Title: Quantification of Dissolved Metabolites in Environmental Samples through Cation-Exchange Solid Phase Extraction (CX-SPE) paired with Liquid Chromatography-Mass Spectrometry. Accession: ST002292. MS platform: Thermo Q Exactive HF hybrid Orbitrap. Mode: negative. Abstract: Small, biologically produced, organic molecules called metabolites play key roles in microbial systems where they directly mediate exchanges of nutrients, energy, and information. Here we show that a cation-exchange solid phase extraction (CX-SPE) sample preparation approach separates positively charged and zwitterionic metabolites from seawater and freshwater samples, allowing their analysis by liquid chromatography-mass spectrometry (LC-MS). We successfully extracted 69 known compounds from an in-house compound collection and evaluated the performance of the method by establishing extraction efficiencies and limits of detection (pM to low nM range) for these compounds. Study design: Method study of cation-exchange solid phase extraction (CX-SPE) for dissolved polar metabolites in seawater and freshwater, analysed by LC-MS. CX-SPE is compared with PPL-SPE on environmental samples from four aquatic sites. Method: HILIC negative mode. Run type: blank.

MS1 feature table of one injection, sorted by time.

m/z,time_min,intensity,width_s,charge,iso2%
68.024,15.13,4.1e4,16,-,-
414.846,15.13,4.0e4,106,-,-
92.049,15.15,2.0e5,116,-,-
61.036,15.15,8.0e4,24,-,-
207.088,15.15,4.2e4,82,-,-
171.102,15.15,3.5e4,15,-,-
212.134,15.17,7.3e4,50,-,-
227.018,15.17,4.4e4,24,-,-
97.003,15.18,4.0e4,25,-,-
61.116,15.20,1.2e5,13,-,-
134.864,15.20,4.8e4,38,-,-
141.000,15.22,1.6e5,51,-,-
61.018,15.22,1.2e5,28,-,-
61.027,15.22,6.5e4,27,-,-
227.022,15.22,4.9e4,67,-,-
61.001,15.25,2.0e5,8,-,-
136.941,15.25,4.8e4,9,-,-
218.068,15.25,3.5e4,35,-,-
76.990,15.26,5.0e4,70,-,-
76.981,15.26,4.0e4,26,-,-
268.925,15.26,3.4e4,11,-,-
160.070,15.28,3.7e4,16,-,-
212.018,15.30,7.5e4,74,-,-
244.906,15.30,3.6e4,36,-,-
117.091,15.31,4.2e4,22,-,-
170.047,15.31,4.1e4,35,-,-
158.055,15.33,4.8e4,17,-,-
125.071,15.33,3.6e4,67,-,-
169.834,15.35,5.1e4,11,-,-
232.937,15.35,5.0e4,26,-,-
182.047,15.36,4.4e4,36,-,-
123.030,15.36,3.5e4,21,-,-
61.116,15.38,1.4e5,4,-,-
230.105,15.38,6.6e4,22,-,-
223.074,15.38,3.7e4,21,-,-
158.016,15.38,3.5e4,36,-,-
124.059,15.38,3.4e4,12,-,-
136.942,15.39,5.5e4,12,-,-
211.912,15.39,5.4e4,23,-,-
212.235,15.39,4.5e4,26,-,-
218.105,15.39,4.4e4,16,-,-
252.100,15.39,3.8e4,14,-,-
96.044,15.39,3.7e4,54,-,-
392.864,15.39,3.6e4,39,-,-
112.003,15.39,3.5e4,32,-,-
114.935,15.41,9.1e4,10,-,-
155.045,15.41,3.9e4,30,-,-
156.041,15.44,4.1e4,7,-,-
107.024,15.46,2.7e5,25,-,-
61.116,15.46,1.6e5,22,-,-
141.066,15.46,4.5e4,21,-,-
310.878,15.46,3.8e4,15,-,-
212.131,15.48,7.3e4,12,-,-
178.073,15.48,3.7e4,9,-,-
61.017,15.49,2.6e5,6,-,-
61.027,15.49,7.5e4,38,-,-
114.019,15.52,1.4e5,221,-,-
189.040,15.52,9.4e4,14,-,-
136.942,15.52,5.6e4,14,-,-
232.084,15.54,6.0e4,31,-,-
117.020,15.54,5.5e4,13,-,-
336.328,15.54,3.5e4,10,-,-
194.940,15.56,3.9e4,50,-,-
129.045,15.56,3.6e4,14,-,-
119.035,15.56,3.5e4,14,-,-
143.071,15.57,3.5e4,71,-,-
149.035,15.61,4.1e4,33,-,-
240.089,15.61,3.8e4,32,-,-
61.036,15.64,5.7e4,20,-,-
159.893,15.65,8.2e4,21,-,-
268.925,15.65,4.2e4,30,-,-
236.870,15.65,4.1e4,22,-,-
400.869,15.65,3.8e4,21,-,-
61.004,15.65,3.7e4,5,-,-
141.000,15.69,1.3e5,33,-,-
237.871,15.69,7.4e4,22,-,-
242.873,15.69,4.1e4,23,-,-
61.017,15.70,1.5e5,7,-,-
211.912,15.70,5.3e4,18,-,-
161.893,15.70,4.7e4,24,-,-
155.045,15.70,3.8e4,15,-,-
240.871,15.72,1.1e5,23,-,-
114.935,15.72,8.7e4,18,-,-
164.895,15.72,5.4e4,17,-,-
162.893,15.74,1.2e5,24,-,-
156.894,15.74,8.3e4,20,-,-
238.870,15.74,7.5e4,18,-,-
158.892,15.74,6.3e4,19,-,-
234.872,15.74,5.7e4,18,-,-
204.913,15.74,5.0e4,211,-,-
276.901,15.74,3.8e4,45,-,-
160.892,15.75,8.6e4,22,-,-
212.134,15.75,6.2e4,17,-,-
339.201,15.75,4.1e4,27,-,-
125.071,15.75,3.6e4,12,-,-
175.024,15.77,1.2e5,13,-,-
137.054,15.77,4.4e4,32,-,-
97.003,15.77,3.7e4,23,-,-
310.878,15.80,3.8e4,12,-,-
227.018,15.83,3.8e4,14,-,-
218.105,15.83,3.7e4,16,-,-
148.062,15.87,4.1e4,17,-,-
117.020,15.92,5.9e4,22,-,-
125.035,15.93,1.8e5,20,-,-
152.046,15.93,1.2e5,79,-,-
113.035,15.93,1.1e5,39,-,-
158.046,15.93,1.1e5,4,-,-
79.029,15.93,8.2e4,14,-,-
205.073,15.93,7.4e4,7,-,-
132.039,15.93,5.2e4,55,-,-
119.043,15.93,4.9e4,28,-,-
119.035,15.93,4.9e4,15,-,-
230.069,15.93,4.4e4,9,-,-
125.071,15.93,4.3e4,11,-,-
201.089,15.93,4.2e4,25,-,-
75.993,15.93,4.1e4,11,-,-
122.054,15.93,4.0e4,28,-,-
96.987,15.93,3.9e4,76,-,-
164.057,15.93,3.9e4,13,-,-
197.083,15.93,3.8e4,42,-,-
190.062,15.93,3.7e4,62,-,-
192.077,15.93,3.7e4,10,-,-
108.032,15.93,3.7e4,11,-,-
187.073,15.93,3.6e4,46,-,-
170.047,15.95,3.8e4,13,-,-
131.043,15.95,3.6e4,27,-,-
212.236,15.95,3.5e4,14,-,-
155.045,15.95,3.5e4,13,-,-
182.057,15.95,3.4e4,9,-,-
136.942,15.96,5.8e4,9,-,-
61.017,16.00,2.3e5,7,-,-
101.023,16.00,8.6e4,166,-,-
257.116,16.00,3.4e4,12,-,-
61.998,16.01,6.7e4,64,-,-
157.011,16.01,6.1e4,28,-,-
136.942,16.03,8.3e4,8,-,-
232.084,16.03,4.8e4,44,-,-
82.960,16.03,4.5e4,18,-,-
159.011,16.03,3.9e4,77,-,-
125.035,16.05,1.8e5,6,-,-
61.027,16.05,5.5e4,13,-,-
219.088,16.05,4.9e4,9,-,-
196.910,16.05,3.7e4,16,-,-
234.100,16.05,3.5e4,7,-,-
218.068,16.05,3.5e4,25,-,-
336.869,16.08,3.7e4,52,-,-
195.906,16.09,2.3e5,25,-,-
272.884,16.09,1.9e5,26,-,-
114.933,16.09,1.2e5,33,-,-
136.891,16.09,1.1e5,25,-,-
192.911,16.09,8.7e4,21,-,-
118.926,16.09,7.6e4,28,-,-
135.894,16.09,4.1e4,24,-,-
239.140,16.09,3.9e4,43,-,-
196.903,16.11,6.6e4,16,-,-
117.928,16.13,2.6e5,28,-,-
168.041,16.14,4.3e4,21,-,-
143.915,16.18,4.3e4,110,-,-
141.000,16.19,1.6e5,21,-,-
117.018,16.19,1.6e5,16,-,-
61.002,16.21,2.7e5,7,-,-
99.925,16.21,1.2e5,32,-,-
125.899,16.21,4.3e4,45,-,-
136.942,16.22,9.3e4,14,-,-
251.105,16.22,3.5e4,15,-,-
110.939,16.24,4.8e4,16,-,-
257.116,16.26,4.3e4,17,-,-
160.964,16.26,4.0e4,35,-,-
258.922,16.27,3.6e4,85,-,-
118.004,16.29,3.5e4,19,-,-
235.122,16.29,3.4e4,12,-,-
160.070,16.31,3.8e4,19,-,-
273.884,16.34,4.1e4,28,-,-
119.043,16.34,3.8e4,4,-,-
124.059,16.34,3.7e4,30,-,-
187.073,16.34,3.6e4,9,-,-
267.101,16.34,3.4e4,48,-,-
212.018,16.36,6.1e4,6,-,-
224.094,16.39,3.7e4,36,-,-
227.021,16.47,5.1e4,19,-,-
61.027,16.49,7.4e4,20,-,-
93.020,16.49,4.8e4,16,-,-
84.044,16.50,4.7e4,37,-,-
123.067,16.50,3.7e4,17,-,-
122.024,16.50,3.5e4,64,-,-
174.967,16.50,3.5e4,15,-,-
214.080,16.52,2.6e5,158,1,-
212.131,16.52,8.7e4,38,-,-
189.041,16.52,4.1e4,16,-,-
121.040,16.53,2.5e5,47,-,-
117.020,16.53,5.9e4,20,-,-
121.059,16.53,5.0e4,18,-,-
116.934,16.53,4.4e4,34,-,-
211.062,16.53,3.6e4,23,-,-
187.098,16.53,3.5e4,49,-,-
119.043,16.53,3.4e4,30,-,-
218.105,16.55,5.1e4,10,-,-
227.025,16.55,4.6e4,28,-,-
155.959,16.55,3.9e4,40,-,-
190.062,16.55,3.8e4,15,-,-
144.020,16.55,3.7e4,49,-,-
93.017,16.57,3.8e4,23,-,-
212.016,16.58,6.8e4,53,-,-
242.105,16.62,5.8e4,25,-,-
131.043,16.62,4.0e4,44,-,-
215.068,16.62,3.6e4,19,-,-
96.044,16.62,3.5e4,10,-,-
198.954,16.63,6.9e4,119,-,-
312.012,16.63,3.9e4,9,-,-
124.059,16.63,3.4e4,18,-,-
61.998,16.65,9.0e4,28,-,-
136.942,16.65,4.0e4,9,-,-
75.993,16.65,3.5e4,8,-,-
61.017,16.66,2.9e5,9,-,-
61.018,16.66,1.3e5,17,-,-
61.027,16.66,8.5e4,33,-,-
211.912,16.66,7.9e4,12,-,-
212.236,16.66,5.1e4,15,-,-
181.052,16.66,4.0e4,18,-,-
169.051,16.68,7.7e4,5,-,-
240.089,16.68,4.5e4,42,-,-
258.922,16.68,3.6e4,5,-,-
158.016,16.71,4.9e4,148,-,-
212.132,16.73,8.4e4,31,-,-
239.140,16.73,4.1e4,53,-,-
123.030,16.75,4.9e4,18,-,-
200.957,16.75,4.3e4,20,-,-
61.005,16.75,4.2e4,19,-,-
192.077,16.75,3.9e4,43,-,-
61.116,16.78,1.5e5,39,-,-
156.041,16.78,4.7e4,24,-,-
119.035,16.78,4.4e4,40,-,-
187.073,16.78,3.4e4,28,-,-
127.014,16.78,3.4e4,27,-,-
61.002,16.79,7.5e4,13,-,-
136.942,16.81,5.4e4,18,-,-
215.082,16.81,3.4e4,6,-,-
157.011,16.83,7.5e4,87,-,-
219.088,16.84,5.0e4,47,-,-
242.105,16.84,4.7e4,9,-,-
96.044,16.84,4.7e4,20,-,-
224.094,16.84,4.1e4,20,-,-
223.073,16.84,3.5e4,86,-,-
149.009,16.84,3.5e4,14,-,-
269.116,16.84,3.5e4,16,-,-
258.922,16.86,3.4e4,68,-,-
194.952,16.89,1.0e5,216,-,-
197.083,16.89,4.1e4,48,-,-
123.067,16.89,3.4e4,36,-,-
250.948,16.91,2.7e5,444,-,-
61.018,16.91,1.1e5,16,-,-
336.869,16.91,4.0e4,21,-,-
143.071,16.91,3.8e4,72,-,-
191.019,16.91,3.8e4,8,-,-
75.993,16.92,3.6e4,12,-,-
227.023,16.96,5.2e4,21,-,-
92.013,16.97,3.6e4,22,-,-
61.998,17.00,6.8e4,93,-,-
137.071,17.00,4.4e4,65,-,-
244.084,17.00,4.1e4,21,-,-
230.069,17.00,3.5e4,9,-,-
168.041,17.02,4.8e4,66,-,-
146.035,17.05,1.3e5,128,-,-
234.100,17.05,3.8e4,10,-,-
61.001,17.12,2.8e5,16,-,-
136.942,17.15,6.2e4,14,-,-
126.019,17.22,4.8e4,23,-,-
400.868,17.22,4.0e4,38,-,-
212.235,17.22,3.8e4,4,-,-
206.068,17.22,3.4e4,9,-,-
61.017,17.23,2.0e5,7,-,-
211.912,17.23,6.8e4,6,-,-
251.948,17.23,3.5e4,40,-,-
68.024,17.23,3.4e4,18,-,-
61.017,17.25,1.5e5,6,-,-
141.000,17.25,1.4e5,38,-,-
212.018,17.25,7.4e4,139,-,-
155.036,17.25,6.9e4,13,-,-
185.046,17.25,5.4e4,10,-,-
119.035,17.25,4.2e4,27,-,-
192.077,17.25,4.0e4,28,-,-
93.020,17.25,3.9e4,6,-,-
119.048,17.25,3.7e4,9,-,-
163.070,17.25,3.6e4,15,-,-
215.068,17.27,4.3e4,108,-,-
96.044,17.27,3.9e4,6,-,-
176.065,17.27,3.6e4,21,-,-
61.116,17.28,1.3e5,25,-,-
141.066,17.28,6.6e4,7,-,-
126.030,17.28,6.4e4,14,-,-
160.070,17.28,5.2e4,66,-,-
136.942,17.28,4.5e4,12,-,-
201.089,17.28,4.3e4,36,-,-
61.006,17.28,4.0e4,8,-,-
414.846,17.30,4.7e4,26,-,-
227.105,17.30,4.4e4,34,-,-
187.081,17.30,3.6e4,14,-,-
124.039,17.33,3.7e4,21,-,-
61.027,17.35,8.3e4,29,-,-
84.990,17.35,4.1e4,29,-,-
244.906,17.35,3.7e4,22,-,-
187.073,17.36,4.6e4,11,-,-
232.924,17.36,4.0e4,62,-,-
209.009,17.38,6.2e4,13,-,-
94.040,17.38,5.0e4,13,-,-
134.972,17.40,3.8e4,21,-,-
227.025,17.41,4.9e4,48,-,-
158.035,17.43,7.7e4,29,-,-
242.105,17.43,6.1e4,21,-,-
136.942,17.43,5.3e4,6,-,-
246.100,17.43,4.8e4,14,-,-
240.089,17.43,4.7e4,30,-,-
181.073,17.43,4.3e4,100,-,-
180.041,17.43,4.3e4,23,-,-
141.020,17.43,4.2e4,20,-,-
215.057,17.43,4.0e4,7,-,-
96.987,17.43,3.7e4,45,-,-
122.024,17.43,3.6e4,35,-,-
204.089,17.46,8.9e4,23,-,-
125.899,17.46,7.3e4,13,-,-
156.041,17.48,4.2e4,46,-,-
110.071,17.49,3.4e4,123,-,-
114.019,17.53,1.5e5,139,-,-
123.019,17.53,1.0e5,67,-,-
128.046,17.53,3.4e4,13,-,-
108.032,17.54,3.6e4,49,-,-
189.041,17.56,4.1e4,56,-,-
234.100,17.57,4.3e4,15,-,-
252.101,17.59,3.7e4,11,-,-
186.067,17.59,3.4e4,7,-,-
135.038,17.61,4.9e4,21,-,-
206.163,17.61,3.5e4,28,-,-
212.131,17.62,6.5e4,62,-,-
173.083,17.64,2.2e5,34,-,-
141.000,17.64,1.3e5,27,-,-
132.867,17.64,1.2e5,4,-,-
61.027,17.64,6.8e4,4,-,-
134.864,17.64,6.1e4,4,-,-
235.122,17.64,5.4e4,15,-,-
251.106,17.64,4.7e4,69,-,-
195.067,17.64,4.5e4,10,-,-
224.094,17.64,4.2e4,58,-,-
61.116,17.67,1.3e5,22,-,-
155.959,17.67,4.1e4,121,-,-
96.044,17.69,4.6e4,21,-,-
170.996,17.69,4.4e4,76,-,-
153.066,17.69,3.8e4,30,-,-
339.905,17.71,3.5e4,49,-,-
61.002,17.74,1.6e5,9,-,-
110.939,17.77,6.1e4,19,-,-
61.027,17.77,5.9e4,8,-,-
157.011,17.79,7.2e4,19,-,-
61.007,17.79,3.6e4,10,-,-
74.993,17.80,2.3e5,183,-,-
61.003,17.80,4.6e4,5,-,-
117.020,17.83,9.5e4,12,-,-
149.083,17.83,4.8e4,13,-,-
192.077,17.83,4.1e4,21,-,-
268.925,17.83,4.1e4,69,-,-
107.060,17.83,3.7e4,9,-,-
93.028,17.83,3.4e4,25,-,-
212.134,17.85,5.2e4,15,-,-
119.043,17.85,4.5e4,9,-,-
246.100,17.85,4.2e4,11,-,-
230.068,17.85,4.2e4,16,-,-
229.073,17.85,3.7e4,19,-,-
94.029,17.90,1.2e5,76,-,-
76.987,17.90,7.1e4,17,-,-
139.062,17.90,3.9e4,52,-,-
217.084,17.90,3.6e4,19,-,-
257.116,17.90,3.6e4,44,-,-
96.019,17.90,3.5e4,8,-,-
206.068,17.93,4.1e4,43,-,-
239.140,17.93,3.6e4,31,-,-
61.001,17.95,2.9e5,8,-,-
176.046,17.97,7.6e4,13,-,-
127.014,17.97,4.5e4,26,-,-
69.008,17.98,1.3e5,40,-,-
136.942,17.98,4.7e4,6,-,-
144.020,17.98,4.5e4,45,-,-
61.027,18.00,7.4e4,17,-,-
159.011,18.06,3.7e4,44,-,-
227.024,18.08,3.6e4,6,-,-
114.935,18.16,7.4e4,7,-,-
119.048,18.16,4.5e4,16,-,-
206.163,18.16,4.3e4,29,-,-
239.140,18.23,4.2e4,28,-,-
74.993,18.24,2.2e5,26,-,-
141.000,18.24,1.4e5,32,-,-
276.901,18.24,6.0e4,32,-,-
61.027,18.24,5.5e4,16,-,-
75.993,18.24,5.1e4,97,-,-
156.041,18.24,4.7e4,37,-,-
392.864,18.24,4.6e4,32,-,-
187.073,18.24,4.1e4,13,-,-
195.067,18.24,3.8e4,7,-,-
212.134,18.26,5.9e4,10,-,-
194.940,18.26,3.8e4,7,-,-
259.095,18.26,3.4e4,20,-,-
195.906,18.26,3.4e4,7,-,-
